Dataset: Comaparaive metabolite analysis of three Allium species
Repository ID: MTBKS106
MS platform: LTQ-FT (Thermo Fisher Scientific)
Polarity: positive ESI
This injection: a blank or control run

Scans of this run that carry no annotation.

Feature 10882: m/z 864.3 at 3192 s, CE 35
strong (>30%): 281.2 341.1 355.1 370.9 429.0 445.0
medium (5-30%): 249.1 251.1 267.0 297.1 325.1 503.0 518.9 814.5
weak (<5%): 265.1 268.9 298.6 327.2 338.9 358.5 415.0 576.8 654.6 765.5 817.6 832.6 845.3 846.1

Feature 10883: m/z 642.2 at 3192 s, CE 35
strong (>30%): 355.0 371.0 444.9
medium (5-30%): 207.0 223.1 267.1 281.2 341.1 429.1 592.7 595.3 623.3 624.4
weak (<5%): 191.1 225.1 251.0 284.8 297.1 397.2 430.2 448.3 581.3 596.5 608.2 609.3 613.2 614.3

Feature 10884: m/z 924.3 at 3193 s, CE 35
strong (>30%): 341.0 355.2 429.1 445.0 888.1 888.7
medium (5-30%): 267.1 281.1 325.1 371.1 401.1 428.5 502.6 653.0 800.9 809.9 837.0 849.1 866.8 890.9 905.6 906.7 907.5
weak (<5%): 411.3 548.9 627.4 695.3 865.6

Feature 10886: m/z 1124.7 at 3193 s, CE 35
strong (>30%): 1065.6 1066.6
medium (5-30%): 995.6 1067.6 1105.6 1106.6
weak (<5%): 863.5 864.5 898.7 899.6 949.7 994.6 1037.7 1038.7 1062.7 1095.7 1096.8 1107.6

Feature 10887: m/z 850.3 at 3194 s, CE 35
strong (>30%): 281.1 355.1 370.9 444.8 814.6 830.5 831.4
medium (5-30%): 251.0 267.1 324.9 341.1 429.1 502.9 518.8 576.6 813.7 829.8 832.3
weak (<5%): 297.0 327.2 553.4 561.5 606.3 711.4 789.5 803.2 818.5 833.2

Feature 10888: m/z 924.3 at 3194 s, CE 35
strong (>30%): 355.1 429.1
medium (5-30%): 267.1 281.1 325.1 341.1 371.0 444.8 502.9 518.7 887.2 888.1 888.9 905.2 905.9 907.0
weak (<5%): 327.1 415.0 548.0 576.1 664.8 773.7 850.3 866.7 877.8 881.0 881.7 901.7

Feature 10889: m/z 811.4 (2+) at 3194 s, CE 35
strong (>30%): 680.1 736.3 737.0 1164.6
medium (5-30%): 666.1 681.1 722.6 723.5 727.7 738.0 788.2 789.1 793.2 794.0 801.8 994.4 1065.5 1066.5 1165.6 1221.5 1222.5
weak (<5%): 308.2 456.3 538.3 666.9 714.7 995.5 1166.7

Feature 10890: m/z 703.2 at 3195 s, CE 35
strong (>30%): 342.1 355.0 371.0 372.0 429.0 430.1 445.1 445.9 666.5 667.5 684.5 685.4
medium (5-30%): 223.1 265.3 281.2 282.2 298.1 341.0 356.2 463.1 475.6 502.9 518.8 602.6 629.2 656.4 665.5 671.3

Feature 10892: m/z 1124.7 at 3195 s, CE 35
strong (>30%): 1065.7 1066.6
medium (5-30%): 995.7 1067.6 1105.6 1106.7
weak (<5%): 863.6 864.6 881.4 898.6 899.6 949.6 994.6 1037.6 1038.7 1062.7 1095.7 1096.8 1107.7

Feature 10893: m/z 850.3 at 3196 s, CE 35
strong (>30%): 281.1 355.1 814.5
medium (5-30%): 251.1 267.0 325.0 341.0 371.0 429.0 444.9 502.9 518.7 813.5 830.3 831.3 832.0
weak (<5%): 265.0 296.8 298.8 327.1 401.2 548.1 553.3 563.0 576.7 592.9 595.3 606.2

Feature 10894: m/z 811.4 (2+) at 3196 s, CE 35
strong (>30%): 680.1 736.4 737.1 788.1
medium (5-30%): 666.1 681.0 722.4 723.1 727.8 789.1 793.2 794.2 802.0 994.5 1065.5 1066.5 1164.6 1165.6 1166.6 1221.6 1222.7
weak (<5%): 308.2 456.3 555.4 667.1 801.4 995.5 1223.6

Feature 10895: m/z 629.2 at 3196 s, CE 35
strong (>30%): 610.4 611.3
medium (5-30%): 300.2 340.2 371.2 415.0 416.1 472.5 473.2 503.5 506.3 514.9 517.0 529.4 553.4 566.6 571.2 576.8 577.6 582.5 583.8 591.4 592.3 593.5 597.6 606.4 612.9 629.1

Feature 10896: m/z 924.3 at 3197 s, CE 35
strong (>30%): 341.1 355.2 429.0 888.0 888.8
medium (5-30%): 267.0 281.2 325.2 326.9 371.0 445.0 502.6 518.5 553.6 650.5 852.6 865.9 905.4 906.8
weak (<5%): 415.0 548.7 571.6 626.3 652.9 695.4 779.6 830.4 867.2

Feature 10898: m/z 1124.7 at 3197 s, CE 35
strong (>30%): 1065.9 1066.7
medium (5-30%): 995.6 1067.7 1105.8 1106.7
weak (<5%): 864.5 898.5 899.6 949.8 994.7 1037.8 1038.7 1062.8 1078.5 1095.8 1096.7 1107.7

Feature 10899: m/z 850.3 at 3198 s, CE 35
strong (>30%): 355.1 371.0 814.0 814.7 830.6 831.6
medium (5-30%): 251.1 267.0 281.2 325.1 341.2 429.1 445.0 503.0 518.4 519.0 553.5 576.8 832.6
weak (<5%): 249.1 265.0 298.4 412.2 592.9 651.3 803.7 804.7 829.5

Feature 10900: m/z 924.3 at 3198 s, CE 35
strong (>30%): 355.1 429.0 888.3
medium (5-30%): 267.1 280.9 325.2 341.1 371.0 444.9 502.8 518.8 553.5 887.2 905.4 906.3
weak (<5%): 414.8 460.9 547.2 562.9 650.0 650.7 695.3 724.7 848.9 861.6 866.8 880.6 907.3

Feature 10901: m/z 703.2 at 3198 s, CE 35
strong (>30%): 371.0 372.0 429.0 430.1 444.9 446.0 666.6 667.4 685.4
medium (5-30%): 207.1 223.2 267.1 268.1 281.0 281.9 325.2 341.1 342.1 355.0 356.0 520.0 589.1 641.6 653.6 656.8 665.5 668.8 684.5

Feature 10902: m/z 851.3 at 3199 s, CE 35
strong (>30%): 355.1 356.2 814.4 815.6 832.5
medium (5-30%): 267.2 281.2 282.1 325.2 341.1 371.0 429.1 430.1 444.9 445.8 474.4 502.7 503.7 548.4 553.4 561.8 593.6 595.4 606.2 800.6 830.2 831.5 833.4

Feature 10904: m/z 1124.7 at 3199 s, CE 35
strong (>30%): 1065.6 1066.6
medium (5-30%): 995.6 1067.7 1105.7 1106.7
weak (<5%): 863.5 864.6 898.5 899.6 949.7 994.6 1037.8 1038.7 1062.7 1095.6 1096.7 1107.6

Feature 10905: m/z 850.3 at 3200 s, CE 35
strong (>30%): 281.2 355.1 429.0 814.5 830.5 831.4
medium (5-30%): 251.1 267.1 297.1 325.0 341.1 371.1 444.8 503.0 518.8 561.4 576.7 813.5 832.2
weak (<5%): 249.1 265.2 415.0 563.0 576.1 589.1 597.2 803.1 805.4

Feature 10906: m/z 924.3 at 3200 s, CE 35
strong (>30%): 325.1 341.1 355.0 429.1 888.5
medium (5-30%): 267.1 281.1 370.6 371.3 444.9 502.9 650.4 887.1 887.8 905.6 906.4
weak (<5%): 357.0 427.3 562.9 637.0 653.1 737.5 739.5 821.4 852.5 865.6 879.9 895.6

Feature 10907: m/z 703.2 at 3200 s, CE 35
strong (>30%): 341.0 355.1 370.9 372.0 429.1 430.1 445.1 445.9 666.7 667.5 684.6 685.5
medium (5-30%): 223.0 224.5 265.0 267.0 281.1 282.1 297.0 325.3 342.1 356.1 444.4 447.2 519.8 644.6 657.4 665.6

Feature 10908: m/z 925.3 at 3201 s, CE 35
strong (>30%): 355.0 429.0 888.8
medium (5-30%): 267.1 281.0 281.9 325.2 328.8 341.1 356.1 358.8 371.0 415.2 427.6 430.1 445.2 502.9 519.0 547.9 651.2 653.0 811.5 866.4 867.7 878.4 888.0 889.7 906.6

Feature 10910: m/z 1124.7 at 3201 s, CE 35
strong (>30%): 1065.7 1066.6
medium (5-30%): 995.7 1067.7 1105.9 1106.7
weak (<5%): 768.6 863.4 864.6 899.6 949.5 994.5 1037.6 1038.6 1062.8 1095.7 1096.6 1107.6

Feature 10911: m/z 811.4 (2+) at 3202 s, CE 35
strong (>30%): 736.6
medium (5-30%): 666.0 679.8 680.5 722.4 723.1 727.7 737.5 788.1 793.2 801.8 1065.5 1164.5 1165.6 1221.6 1222.6
weak (<5%): 308.1 538.2 666.9 671.1 681.4 780.4 789.0 794.0 994.4 995.6 1066.5 1166.7

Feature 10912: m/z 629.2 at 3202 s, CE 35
strong (>30%): 415.2 610.5 611.4
medium (5-30%): 300.3 340.1 377.3 397.3 416.2 417.1 426.4 436.9 516.0 557.6 568.2 569.5 570.8 582.1 582.9 586.5 591.6 592.4 593.1 597.0 599.9 612.4 613.7 620.2 628.9

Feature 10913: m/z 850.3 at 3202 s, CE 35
strong (>30%): 281.1 355.2 356.1 371.1 444.9 814.7 815.7 832.3 833.1
medium (5-30%): 267.1 282.1 341.2 342.0 371.9 428.9 446.1 502.9 503.7 519.0 548.0 548.6 553.4 562.4 662.8 799.1 805.2 813.6 831.4

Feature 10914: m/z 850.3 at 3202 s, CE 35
strong (>30%): 281.1 355.0 445.0 814.4 830.5
medium (5-30%): 249.2 251.0 267.1 325.1 341.1 371.1 429.2 503.0 518.7 553.4 813.5 831.5
weak (<5%): 265.0 298.6 358.7 502.1 576.2 576.9 593.4 606.2 711.5 817.6 832.8

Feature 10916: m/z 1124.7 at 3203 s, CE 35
strong (>30%): 1066.6
medium (5-30%): 995.6 1065.7 1067.6 1105.9 1106.7
weak (<5%): 863.4 864.4 899.6 994.6 1037.7 1038.7 1062.6 1096.6 1107.7

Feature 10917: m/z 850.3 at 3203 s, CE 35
strong (>30%): 281.2 355.1 445.0 814.5 830.3 831.2
medium (5-30%): 249.1 251.1 266.9 324.9 341.0 371.0 429.0 502.9 518.5 571.3 576.6 813.4 831.9
weak (<5%): 519.1 554.1 577.3 578.8 583.3 804.4 805.6 818.4 832.7

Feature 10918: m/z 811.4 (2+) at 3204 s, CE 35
strong (>30%): 680.1 736.6
medium (5-30%): 665.8 666.6 681.1 722.5 723.3 737.5 788.1 789.1 793.6 1065.4 1164.5 1165.6
weak (<5%): 439.2 538.3 727.8 728.6 792.8 801.4 802.1 994.5 995.4 1066.5 1166.6 1221.6 1222.6 1223.6

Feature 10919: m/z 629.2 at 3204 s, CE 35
strong (>30%): 415.3 610.5 611.4
medium (5-30%): 237.7 363.4 389.1 407.2 416.3 432.3 437.4 439.0 441.0 464.1 527.3 545.6 554.5 569.5 570.4 572.4 583.4 587.3 591.3 592.3 593.5 596.4 597.3 612.2 620.4

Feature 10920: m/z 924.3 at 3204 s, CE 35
strong (>30%): 341.2 355.2 429.1 444.9 888.4
medium (5-30%): 265.1 267.1 281.0 325.0 326.9 371.0 414.9 503.0 518.7 553.6 636.9 695.5 887.5 905.7 906.8
weak (<5%): 358.8 624.8 650.7 765.6 832.6 872.9 874.6 896.2

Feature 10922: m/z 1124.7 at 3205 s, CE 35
strong (>30%): 1065.6 1066.6
medium (5-30%): 995.6 1067.6 1105.7 1106.7
weak (<5%): 863.5 864.4 898.6 899.5 949.6 994.6 1037.7 1038.7 1062.8 1095.6 1096.7 1107.7

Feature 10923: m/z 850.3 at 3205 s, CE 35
strong (>30%): 267.1 281.1 355.1 371.0 428.9 814.7 830.4 831.3
medium (5-30%): 250.9 297.1 325.0 341.0 445.1 502.9 518.8 553.5 561.3 562.7 576.4 629.2 813.8 832.0
weak (<5%): 248.9 554.2 592.5 651.0 793.4 812.8

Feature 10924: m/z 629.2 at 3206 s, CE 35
strong (>30%): 415.2 591.4 592.4 610.5 611.4
medium (5-30%): 339.3 380.8 416.3 436.3 437.2 456.5 491.4 512.4 516.4 520.2 535.3 568.8 571.5 576.2 583.6 586.7 588.9 593.3 596.0 597.0 601.4 613.2 619.4

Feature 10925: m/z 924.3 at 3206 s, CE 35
strong (>30%): 341.1 355.1 429.0 888.5
medium (5-30%): 267.1 281.0 325.1 371.0 445.1 548.0 587.5 650.9 652.6 664.9 739.7 887.6 905.5 906.4 907.0
weak (<5%): 297.0 298.6 518.6 533.2 563.0 603.3 626.3 821.4 879.0

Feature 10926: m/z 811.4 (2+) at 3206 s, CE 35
strong (>30%): 680.1 736.6
medium (5-30%): 666.0 681.0 722.4 723.1 727.9 737.5 788.1 793.3 794.0 801.8 1065.5 1164.6 1165.6 1221.6 1222.5
weak (<5%): 308.2 456.3 609.4 667.0 780.2 789.1 994.4 995.6 1066.6 1166.6 1223.6

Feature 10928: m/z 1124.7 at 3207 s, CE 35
strong (>30%): 1065.6 1066.6
medium (5-30%): 994.5 995.7 1067.7 1105.6 1106.6
weak (<5%): 863.4 864.5 898.5 899.5 948.6 949.6 1022.7 1037.7 1038.7 1062.6 1095.5 1096.6 1107.7

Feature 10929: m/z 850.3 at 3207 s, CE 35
strong (>30%): 281.1 355.0 370.9 814.5 830.5 831.3
medium (5-30%): 251.1 267.2 325.0 341.0 429.0 445.0 502.9 518.7 561.3 576.3 576.9 593.0 803.4 813.0 813.7 832.1 832.8
weak (<5%): 249.0 297.0 298.6 808.4 833.4

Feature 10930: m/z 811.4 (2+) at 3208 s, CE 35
strong (>30%): 680.0 736.6
medium (5-30%): 665.9 666.6 681.0 722.6 737.5 788.1 789.1 793.6 801.8 1065.4 1164.5 1165.5 1221.6
weak (<5%): 308.2 439.2 538.4 723.6 727.6 728.5 792.8 794.7 994.4 995.4 1066.5 1166.6 1222.5

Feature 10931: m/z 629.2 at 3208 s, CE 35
strong (>30%): 415.2 610.5 611.4
medium (5-30%): 327.1 386.1 501.9 514.3 528.1 556.5 557.4 573.7 582.1 583.3 591.3 592.3 593.4 597.2 598.2 612.6 613.3 629.2
weak (<5%): 340.1 381.5 416.1 417.3 480.5 529.6 601.5

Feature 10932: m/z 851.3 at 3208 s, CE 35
strong (>30%): 281.2 355.0 814.8 815.6 832.8
medium (5-30%): 250.9 267.0 282.2 325.1 341.1 342.2 356.2 371.1 372.1 428.9 444.9 445.8 476.2 502.9 504.0 553.6 561.4 576.4 577.5 606.3 805.6 814.1 833.8

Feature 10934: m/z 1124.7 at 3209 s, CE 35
strong (>30%): 1065.7 1066.7
medium (5-30%): 995.6 1067.6 1105.7 1106.7
weak (<5%): 863.4 864.5 898.5 899.7 949.7 994.6 1037.6 1038.7 1062.8 1095.7 1096.7 1107.6

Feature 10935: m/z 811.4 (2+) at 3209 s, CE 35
strong (>30%): 680.1 736.4 737.0
medium (5-30%): 665.8 666.6 681.0 722.4 723.0 727.6 788.1 789.2 792.9 793.6 801.8 994.5 1065.5 1066.5 1164.5 1165.5 1166.6 1221.7 1222.6
weak (<5%): 308.3 456.2 723.6 738.0 794.6 995.6

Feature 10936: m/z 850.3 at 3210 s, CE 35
strong (>30%): 281.1 354.9 814.6 830.5 831.6
medium (5-30%): 251.2 267.1 325.1 341.1 371.0 429.0 444.9 503.1 553.5 561.3 803.2 813.9
weak (<5%): 249.1 297.0 502.4 563.2 576.2 576.8 592.7 606.3 622.5 757.3 832.8

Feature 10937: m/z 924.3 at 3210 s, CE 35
strong (>30%): 341.1 355.2 428.9 888.4
medium (5-30%): 267.0 281.0 297.1 325.1 370.9 445.1 502.8 547.8 627.6 865.9 877.7 887.4 905.7
weak (<5%): 327.0 358.4 415.1 518.8 579.0 667.0 695.3 707.7 866.8 892.3 906.5

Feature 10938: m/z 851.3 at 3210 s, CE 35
strong (>30%): 267.2 281.0 355.1 814.6 815.7 832.9
medium (5-30%): 282.1 325.3 341.1 356.1 370.9 429.0 430.0 444.9 475.2 476.1 502.9 562.3 609.7 628.6 752.3 757.4 774.6 800.8 804.2 830.3 831.5 833.9

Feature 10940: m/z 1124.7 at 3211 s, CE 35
strong (>30%): 1065.8 1066.7
medium (5-30%): 995.7 1067.6 1105.8 1106.7
weak (<5%): 863.4 864.4 899.6 949.6 994.7 1038.7 1062.8 1095.7 1096.7 1107.8

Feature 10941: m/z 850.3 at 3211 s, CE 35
strong (>30%): 267.1 281.2 355.1 814.5 830.5 831.6
medium (5-30%): 251.0 325.0 340.9 370.9 428.9 445.0 502.8 518.5 548.2 576.5 804.1 813.2
weak (<5%): 249.1 265.2 285.1 388.7 431.2 475.4 561.2 589.0 757.1 813.9

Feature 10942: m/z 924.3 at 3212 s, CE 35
strong (>30%): 355.1 429.0 888.5
medium (5-30%): 267.1 281.2 324.9 341.1 371.0 444.8 502.9 518.8 554.1 650.7 879.8 887.6 905.4 906.4
weak (<5%): 408.8 578.9 590.3 626.5 637.3 652.9 695.4 866.8 872.5 874.7 897.7
